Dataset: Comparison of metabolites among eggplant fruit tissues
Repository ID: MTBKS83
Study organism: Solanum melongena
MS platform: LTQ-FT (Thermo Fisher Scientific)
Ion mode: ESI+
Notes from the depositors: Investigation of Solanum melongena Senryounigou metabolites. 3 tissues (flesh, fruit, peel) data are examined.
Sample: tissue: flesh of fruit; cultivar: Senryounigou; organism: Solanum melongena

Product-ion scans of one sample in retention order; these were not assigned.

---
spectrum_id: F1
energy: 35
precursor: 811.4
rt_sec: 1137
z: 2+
peaks:
  737.1: 999
  736.4: 985
  680.5: 627
  679.8: 541
  1164.6: 321
  666.1: 281
  722.7: 219
  787.9: 181
  1165.7: 180
  788.7: 151
  793.7: 142
  1065.5: 134
  727.8: 109
  738.0: 91
  1221.6: 91
  1222.6: 90
  1166.6: 85
  681.5: 80

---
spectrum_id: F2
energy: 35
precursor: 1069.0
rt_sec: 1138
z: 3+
peaks:
  1052.0: 999
  1048.3: 996
  1046.6: 815
  1045.5: 679
  1039.8: 673
  1042.9: 562
  1493.4: 527
  1034.7: 510
  1016.9: 501
  1040.9: 435
  1502.7: 435
  1494.2: 429
  1019.5: 415
  1033.5: 391
  1501.9: 355
  1049.1: 352
  1028.0: 298
  1005.0: 270

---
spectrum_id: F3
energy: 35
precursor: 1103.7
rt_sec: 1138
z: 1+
peaks:
  665.4: 999
  666.4: 318
  1043.5: 317
  892.3: 200
  647.4: 169
  1084.6: 162
  1083.7: 157
  1044.5: 155
  485.4: 148
  607.3: 139
  486.3: 118
  667.4: 108
  1045.5: 80
  648.4: 77
  339.3: 58
  834.2: 53
  632.1: 47
  1086.0: 46

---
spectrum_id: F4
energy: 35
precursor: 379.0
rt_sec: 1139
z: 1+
peaks:
  310.0: 999
  312.0: 284
  311.0: 135

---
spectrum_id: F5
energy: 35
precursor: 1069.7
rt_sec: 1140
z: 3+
peaks:
  1046.4: 999
  1048.9: 577
  1052.0: 473
  1034.3: 444
  1047.9: 399
  1493.8: 381
  1040.5: 367
  1017.2: 341
  1025.9: 269
  1043.2: 260
  1502.8: 256
  1039.6: 251
  1009.3: 235
  1485.5: 235
  1045.5: 232
  1022.6: 226
  1042.3: 217
  1494.6: 216

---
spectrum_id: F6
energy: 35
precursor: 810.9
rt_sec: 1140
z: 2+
peaks:
  737.1: 999
  736.4: 959
  680.5: 640
  679.8: 501
  1164.6: 352
  722.5: 212
  788.8: 203
  1165.7: 198
  666.6: 186
  723.2: 172
  665.9: 156
  1221.6: 152
  787.9: 143
  793.7: 116
  1065.5: 112
  727.8: 106
  1222.6: 98
  1066.6: 94

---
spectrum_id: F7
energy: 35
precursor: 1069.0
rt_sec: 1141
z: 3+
peaks:
  1046.2: 999
  1048.3: 703
  1051.7: 482
  1493.2: 473
  1033.7: 448
  1484.8: 410
  1502.2: 394
  1503.2: 341
  1039.5: 318
  1016.8: 303
  1010.8: 234
  1479.9: 234
  1034.5: 226
  1049.2: 221
  1494.0: 217
  1022.5: 198
  1042.7: 198
  997.0: 198

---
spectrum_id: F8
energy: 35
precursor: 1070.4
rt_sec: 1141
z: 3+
peaks:
  1046.7: 999
  1052.2: 805
  1039.7: 763
  1494.4: 604
  1048.2: 559
  1051.6: 556
  1503.0: 481
  1040.8: 469
  1501.9: 436
  1045.9: 399
  1493.4: 334
  1016.5: 275
  1485.2: 273
  1025.2: 270
  1034.8: 254
  1010.9: 247
  1028.9: 247
  1043.0: 232

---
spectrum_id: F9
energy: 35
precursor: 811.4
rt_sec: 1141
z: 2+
peaks:
  736.6: 999
  680.1: 498
  737.5: 212
  1164.6: 175
  722.7: 167
  788.1: 162
  681.1: 130
  1165.6: 93
  665.9: 86
  793.3: 75
  727.8: 68
  1065.6: 64
  666.7: 63
  1221.6: 61
  1222.7: 60
  1066.5: 54
  789.1: 53
  308.2: 36

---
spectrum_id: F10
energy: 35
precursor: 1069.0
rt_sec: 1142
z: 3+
peaks:
  1046.2: 999
  1040.2: 567
  1011.0: 468
  1503.2: 436
  1052.4: 336
  1048.4: 299
  1049.3: 274
  1485.2: 267
  1017.1: 262
  1051.5: 259
  1502.2: 233
  1042.8: 224
  1034.2: 218
  1494.7: 154
  1033.6: 154
  1008.1: 145
  1493.2: 141
  1035.2: 138

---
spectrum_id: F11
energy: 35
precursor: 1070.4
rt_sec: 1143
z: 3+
peaks:
  1048.9: 999
  1039.6: 711
  1045.8: 605
  1051.9: 597
  1040.4: 552
  1048.1: 502
  1502.2: 497
  1010.9: 466
  1494.2: 458
  1503.2: 453
  1495.1: 370
  1025.3: 353
  1493.3: 337
  1046.5: 335
  1484.8: 319
  1033.7: 296
  1512.9: 283
  1047.5: 269

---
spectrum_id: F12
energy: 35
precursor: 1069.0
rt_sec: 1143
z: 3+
peaks:
  1045.8: 999
  1048.6: 854
  1051.6: 716
  1502.1: 635
  1042.5: 566
  1484.5: 502
  1494.3: 490
  1503.2: 440
  1033.9: 438
  1493.5: 364
  1046.7: 346
  1040.0: 332
  1016.6: 307
  1029.1: 285
  1028.0: 269
  1040.7: 266
  1521.4: 264
  1039.4: 254

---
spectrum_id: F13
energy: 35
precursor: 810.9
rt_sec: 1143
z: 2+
peaks:
  736.7: 999
  680.6: 341
  679.9: 290
  737.6: 189
  1164.7: 176
  722.8: 158
  665.8: 123
  1165.6: 107
  1065.5: 99
  1221.6: 93
  666.6: 92
  793.5: 79
  788.0: 75
  1222.7: 73
  727.7: 64
  788.7: 60
  994.5: 47
  1066.4: 42

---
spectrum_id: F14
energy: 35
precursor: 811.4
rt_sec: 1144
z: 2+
peaks:
  736.6: 999
  680.2: 631
  788.2: 201
  666.1: 195
  737.4: 166
  1164.6: 152
  681.1: 122
  1165.6: 115
  1065.5: 89
  793.3: 83
  723.2: 77
  1221.6: 76
  788.9: 61
  994.5: 54
  794.3: 49
  722.4: 45
  738.1: 43
  727.8: 42

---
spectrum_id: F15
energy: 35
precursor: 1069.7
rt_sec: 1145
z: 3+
peaks:
  1039.8: 999
  1052.5: 976
  1502.5: 940
  1046.5: 926
  1045.6: 884
  1051.7: 756
  1493.3: 690
  1024.9: 672
  1485.0: 668
  1048.4: 610
  1494.1: 562
  1034.7: 557
  1033.6: 475
  1485.9: 459
  1001.7: 451
  1019.5: 359
  1028.3: 309
  1015.6: 308

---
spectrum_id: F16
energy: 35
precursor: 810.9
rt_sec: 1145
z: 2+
peaks:
  736.4: 999
  737.2: 795
  680.6: 612
  679.9: 552
  1164.6: 359
  666.1: 343
  722.6: 281
  1165.6: 186
  1065.5: 177
  787.9: 141
  788.6: 135
  1221.6: 129
  1066.6: 102
  1222.7: 96
  793.5: 92
  727.7: 83
  723.6: 81
  681.4: 80

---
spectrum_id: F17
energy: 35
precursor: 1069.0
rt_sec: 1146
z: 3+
peaks:
  1039.7: 999
  1045.6: 941
  1048.2: 819
  1033.7: 685
  1493.1: 664
  1016.8: 593
  1042.4: 541
  1052.0: 536
  1046.3: 533
  1502.8: 405
  1495.2: 402
  1484.7: 380
  1467.0: 372
  1001.4: 360
  1034.7: 345
  1529.9: 300
  1040.7: 300
  995.7: 290

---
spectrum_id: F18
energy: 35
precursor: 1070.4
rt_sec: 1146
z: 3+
peaks:
  1046.5: 999
  1033.9: 995
  1048.4: 861
  1051.6: 787
  1040.1: 763
  1047.7: 725
  1502.6: 708
  1494.3: 668
  1034.8: 629
  1485.5: 621
  1019.5: 575
  1052.6: 525
  1493.3: 452
  1016.9: 439
  1022.6: 417
  1484.3: 406
  1042.4: 402
  1014.6: 401

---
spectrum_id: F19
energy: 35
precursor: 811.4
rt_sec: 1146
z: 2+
peaks:
  736.7: 999
  680.1: 587
  1164.6: 233
  666.1: 159
  737.7: 158
  788.2: 151
  722.6: 136
  681.0: 110
  1165.6: 107
  1221.6: 65
  1065.5: 65
  793.3: 59
  1222.6: 52
  723.5: 47
  727.7: 46
  1166.7: 32
  1066.6: 31
  1223.7: 31

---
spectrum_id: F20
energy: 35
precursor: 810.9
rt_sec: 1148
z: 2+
peaks:
  736.6: 999
  680.1: 640
  666.1: 201
  788.1: 186
  722.7: 184
  1164.6: 184
  737.6: 179
  681.1: 121
  1165.5: 110
  1065.6: 88
  1221.6: 77
  793.3: 67
  667.1: 53
  727.7: 49
  994.4: 45
  789.1: 44
  1066.7: 42
  1222.7: 41

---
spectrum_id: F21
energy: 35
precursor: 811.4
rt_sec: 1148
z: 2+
peaks:
  736.6: 999
  680.1: 524
  1164.6: 203
  737.6: 194
  788.1: 157
  666.1: 134
  1165.6: 116
  722.4: 110
  723.2: 94
  1221.6: 89
  681.1: 88
  1065.5: 84
  793.9: 74
  1066.5: 59
  994.5: 54
  1222.6: 53
  789.2: 50
  727.8: 49

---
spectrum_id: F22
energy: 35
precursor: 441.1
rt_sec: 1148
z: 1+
peaks:
  163.0: 999
  423.1: 931
  261.1: 134
  422.1: 82
  145.1: 51
  424.1: 40
  374.7: 37
  279.1: 37
  376.2: 30

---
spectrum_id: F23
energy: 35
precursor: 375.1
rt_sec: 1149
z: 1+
peaks:
  308.0: 999
  345.1: 113

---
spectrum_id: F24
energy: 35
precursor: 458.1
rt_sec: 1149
peaks:
  440.7: 999
  423.1: 599
  163.1: 514
  441.8: 142
  440.1: 114
  424.2: 108
  261.1: 54
  164.1: 52
  279.0: 52

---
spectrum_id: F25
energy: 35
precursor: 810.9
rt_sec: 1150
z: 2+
peaks:
  736.6: 999
  680.1: 606
  737.6: 201
  666.1: 174
  1164.6: 172
  788.1: 157
  722.7: 114
  1165.6: 106
  681.1: 105
  1221.6: 81
  1065.5: 69
  1222.6: 61
  793.3: 59
  994.5: 51
  723.6: 44
  1166.6: 44
  1066.5: 38
  667.1: 35

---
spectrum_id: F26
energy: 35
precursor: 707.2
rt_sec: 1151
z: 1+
peaks:
  514.9: 999
  323.3: 380
  355.1: 128
  341.2: 89
  497.0: 53
  516.1: 51
  687.3: 34

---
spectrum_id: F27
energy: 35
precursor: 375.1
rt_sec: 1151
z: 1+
peaks:
  308.0: 999
  345.0: 101

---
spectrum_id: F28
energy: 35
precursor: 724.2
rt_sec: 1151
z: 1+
peaks:
  515.1: 999
  706.9: 740
  514.5: 340
  706.2: 217
  355.0: 36
  496.9: 32

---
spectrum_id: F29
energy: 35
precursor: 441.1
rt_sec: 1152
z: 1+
peaks:
  163.0: 999
  423.2: 991
  261.2: 120
  424.2: 75
  145.0: 54
  351.2: 50
  376.3: 40
  279.0: 37
  369.3: 37
  343.8: 36
  375.2: 35
  337.3: 35

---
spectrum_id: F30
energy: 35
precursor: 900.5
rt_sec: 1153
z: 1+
peaks:
  882.5: 999
  883.5: 502
  271.3: 31
